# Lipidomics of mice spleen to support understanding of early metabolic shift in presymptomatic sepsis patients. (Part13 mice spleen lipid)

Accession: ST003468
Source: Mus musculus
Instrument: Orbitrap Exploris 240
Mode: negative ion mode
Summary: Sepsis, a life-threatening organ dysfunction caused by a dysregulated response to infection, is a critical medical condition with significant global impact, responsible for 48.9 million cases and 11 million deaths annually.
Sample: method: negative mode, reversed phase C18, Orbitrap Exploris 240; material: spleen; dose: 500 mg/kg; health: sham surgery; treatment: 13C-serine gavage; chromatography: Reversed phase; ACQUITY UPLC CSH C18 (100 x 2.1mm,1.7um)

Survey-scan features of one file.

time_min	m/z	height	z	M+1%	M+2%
9.05	943.184	4.2e5	1	88	102
9.05	970.203	3.4e5	1	88	74
9.05	998.090	1.7e5	1	78	-
9.05	889.196	1.7e5	-	-	-
9.05	977.171	1.5e5	1	98	77
9.06	731.105	1.5e5	1	52	-
9.06	1456.075	1.2e5	1	96	49
9.07	1025.158	5.8e5	-	-	-
9.07	981.116	1.3e5	1	94	82
9.08	1026.161	6.1e5	1	96	58
9.08	667.141	1.7e5	-	-	-
9.08	522.195	1.1e5	-	-	-
9.10	313.078	2.1e5	-	-	-
9.10	461.116	1.5e5	1	45	-
9.10	890.198	1.5e5	-	-	-
9.10	891.194	1.5e5	-	-	-
9.10	203.082	1.1e5	-	-	-
9.10	1074.167	9.9e4	1	61	-
9.11	946.474	1.4e5	1	59	-
9.11	790.539	1.2e5	1	74	29
9.11	863.163	1.2e5	1	87	-
9.12	816.516	4.9e5	1	45	15
9.12	752.522	3.6e5	1	48	-
9.12	1044.492	2.3e5	-	-	-
9.12	203.087	2.2e5	-	-	-
9.12	801.127	1.9e5	1	71	60
9.12	951.233	1.8e5	-	-	-
9.12	1030.158	1.5e5	1	32	-
9.12	953.230	1.4e5	-	-	-
9.12	771.533	1.4e5	1	52	-
9.12	957.119	1.3e5	-	-	-
9.12	992.486	1.3e5	1	68	-
9.13	976.505	5.8e5	-	-	-
9.13	953.122	4.8e5	1	92	79
9.13	862.519	2.8e5	-	-	-
9.13	836.519	2.7e5	1	52	-
9.13	983.536	1.9e5	-	-	-
9.13	668.141	1.1e5	-	-	-
9.13	967.481	1.0e5	1	69	-
9.14	202.079	6.9e5	-	-	-
9.14	914.534	5.1e5	-	-	-
9.14	878.486	2.7e5	1	55	21
9.14	766.539	2.5e5	1	51	-
9.14	1482.091	1.9e5	1	96	56
9.15	768.531	7.7e5	1	43	37
9.15	830.522	3.5e5	1	50	17
9.15	898.495	1.7e5	-	-	-
9.15	1071.168	1.5e5	1	100	95
9.16	221.025	7.9e5	-	-	-
9.16	751.537	2.1e5	-	-	-
9.16	892.540	2.0e5	1	59	28
9.16	969.486	1.7e5	1	72	-
9.16	231.932	1.4e5	-	-	-
9.16	1037.475	1.3e5	-	-	-
9.16	914.475	1.2e5	1	51	-
9.16	881.608	1.1e5	-	-	-
9.16	779.468	1.0e5	-	-	-
9.16	984.544	9.8e4	-	-	-
9.17	1038.476	2.4e5	-	-	-
9.17	930.505	1.4e5	1	69	31
9.18	795.550	3.0e5	-	-	-
9.18	977.508	2.9e5	1	43	-
9.18	863.525	1.7e5	-	-	-
9.18	966.479	1.5e5	-	-	-
9.18	1045.496	1.4e5	-	-	-
9.18	982.522	1.3e5	-	-	-
9.18	899.498	1.0e5	-	-	-
9.19	1106.464	1.5e5	1	56	-
9.19	239.903	1.3e5	-	-	-
9.21	256.955	7.5e5	-	-	-
9.21	915.538	2.4e5	-	-	-
9.22	922.513	1.2e5	-	-	-
9.22	904.506	1.1e5	-	-	-
9.23	1039.480	1.0e5	-	-	-
9.24	814.596	4.7e5	1	49	14
9.26	204.974	1.6e5	-	-	-
9.26	860.541	1.0e5	1	70	-
9.27	299.002	4.1e5	-	-	-
9.33	775.548	2.4e5	-	-	-
9.37	774.544	4.7e5	-	-	-
9.39	346.018	2.4e5	-	-	-
9.39	228.960	1.1e5	-	-	-
9.40	724.528	7.1e5	1	43	12
9.40	252.997	1.7e5	-	-	-
9.41	1064.492	1.6e5	-	-	-
9.41	1009.549	1.3e5	-	-	-
9.41	1063.489	1.3e5	-	-	-
9.41	313.968	1.2e5	-	-	-
9.41	352.853	1.0e5	-	-	-
9.41	804.477	1.0e5	-	-	-
9.42	698.513	7.5e5	1	45	14
9.42	271.921	1.7e5	-	-	-
9.44	215.868	5.2e5	-	-	-
9.44	249.978	5.0e5	1	7	-
9.44	239.949	4.3e5	-	-	-
9.44	794.547	4.3e5	-	-	-
9.44	225.897	4.1e5	-	-	-
9.44	241.946	1.2e5	-	-	-
9.44	227.894	1.1e5	-	-	-
9.45	934.533	6.8e5	1	51	20
9.45	956.523	1.0e5	1	65	-
9.45	930.521	9.8e4	-	-	-
9.46	821.565	1.8e5	1	52	21
9.46	888.536	1.7e5	1	67	-
9.46	924.507	1.4e5	1	41	-
9.47	1002.520	3.8e5	1	53	22
9.47	940.549	3.6e5	-	-	-
9.47	856.537	2.3e5	1	44	20
9.47	995.502	1.3e5	-	-	-
9.48	1085.128	4.8e5	1	101	103
9.49	1070.507	1.8e5	1	62	22
9.49	918.554	1.2e5	1	67	-
9.50	941.554	1.8e5	-	-	-
9.50	934.215	1.7e5	-	-	-
9.50	796.547	1.7e5	-	-	-
9.50	1030.118	1.5e5	1	87	-
9.50	889.251	1.2e5	1	57	46
9.50	1008.537	1.1e5	-	-	-
9.51	820.156	8.0e5	-	-	-
9.51	991.167	5.3e5	1	63	32
9.51	990.166	5.1e5	-	-	-
9.51	1000.092	1.8e5	1	65	-
9.51	994.184	1.3e5	1	92	101
9.51	731.105	1.2e5	-	-	-
9.52	1006.124	6.7e5	1	88	83
9.52	962.079	4.1e5	1	62	-
9.52	996.095	3.7e5	-	-	-
9.52	891.192	1.8e5	1	61	-
9.52	965.070	1.4e5	1	57	-
9.52	1022.095	1.2e5	-	-	-
9.53	935.212	1.8e5	1	55	-
9.55	908.208	8.0e5	1	84	44
9.55	970.202	4.1e5	1	87	72
9.55	821.154	4.0e5	1	52	17
9.55	730.106	2.5e5	-	-	-
9.55	933.214	2.4e5	-	-	-
9.55	894.155	2.0e5	-	-	-
9.55	890.197	1.9e5	-	-	-
9.55	863.162	1.5e5	1	74	58
9.55	1020.091	1.1e5	1	90	-
9.56	943.184	7.1e5	1	80	99
9.56	977.170	3.4e5	1	70	73
9.56	921.150	3.4e5	1	76	76
9.56	997.096	3.2e5	-	-	-
9.56	960.079	2.7e5	1	75	-
9.56	964.072	2.5e5	-	-	-
9.56	889.197	2.0e5	-	-	-
9.56	827.628	1.4e5	1	64	26
9.57	875.144	2.3e5	1	72	64
9.57	1046.015	1.1e5	-	-	-
9.58	998.094	3.9e5	1	62	-
9.58	760.528	1.6e5	1	39	-
9.59	1095.219	1.4e5	1	85	78
9.59	1048.013	1.4e5	1	89	59
9.59	983.223	1.1e5	-	-	-
9.60	751.547	6.0e5	1	32	-
9.60	595.100	1.3e5	-	-	-
9.60	981.224	1.3e5	-	-	-
9.61	818.530	1.1e5	-	-	-
9.61	802.127	1.1e5	-	-	-
9.63	801.126	1.2e5	-	-	-
9.63	982.225	1.1e5	-	-	-
9.66	223.840	1.1e5	-	-	-
9.67	221.842	5.4e5	-	-	-
9.68	661.369	6.0e5	1	42	67
9.68	681.427	2.1e5	1	55	-
9.68	492.109	2.0e5	-	-	-
9.68	697.346	1.8e5	1	38	88
9.68	810.527	1.2e5	1	59	-
9.68	872.498	1.1e5	1	43	-
9.69	671.398	4.0e5	1	48	38
9.69	494.106	1.9e5	1	32	-
9.69	834.526	1.1e5	1	62	-
9.70	599.500	8.1e5	1	40	16
9.70	254.957	9.9e4	-	-	-
9.71	652.473	1.9e5	1	48	-
9.71	1028.160	1.3e5	1	54	-
9.71	491.359	1.1e5	-	-	-
9.72	1014.089	1.8e5	-	-	-
9.72	743.138	1.5e5	1	66	-
9.72	912.550	1.2e5	1	54	-
9.72	924.584	1.2e5	-	-	-
9.73	920.496	3.1e5	-	-	-
9.73	1052.535	2.3e5	-	-	-
9.73	1015.089	1.9e5	1	61	36
9.73	989.487	1.0e5	-	-	-
9.74	844.562	3.0e5	1	49	-
9.75	1085.128	4.9e5	1	100	95
9.75	984.548	4.2e5	-	-	-
9.75	776.557	2.9e5	1	53	-
9.75	926.513	1.6e5	1	62	-
9.75	848.498	1.3e5	1	53	42
9.75	906.556	1.2e5	1	60	-
9.75	974.519	1.1e5	1	54	43
9.76	493.242	5.6e5	-	-	-
9.76	990.566	2.1e5	1	64	-
9.76	1013.088	1.9e5	-	-	-
9.76	921.500	1.7e5	1	41	-
9.76	461.116	1.5e5	-	-	-
9.76	1053.539	1.4e5	-	-	-
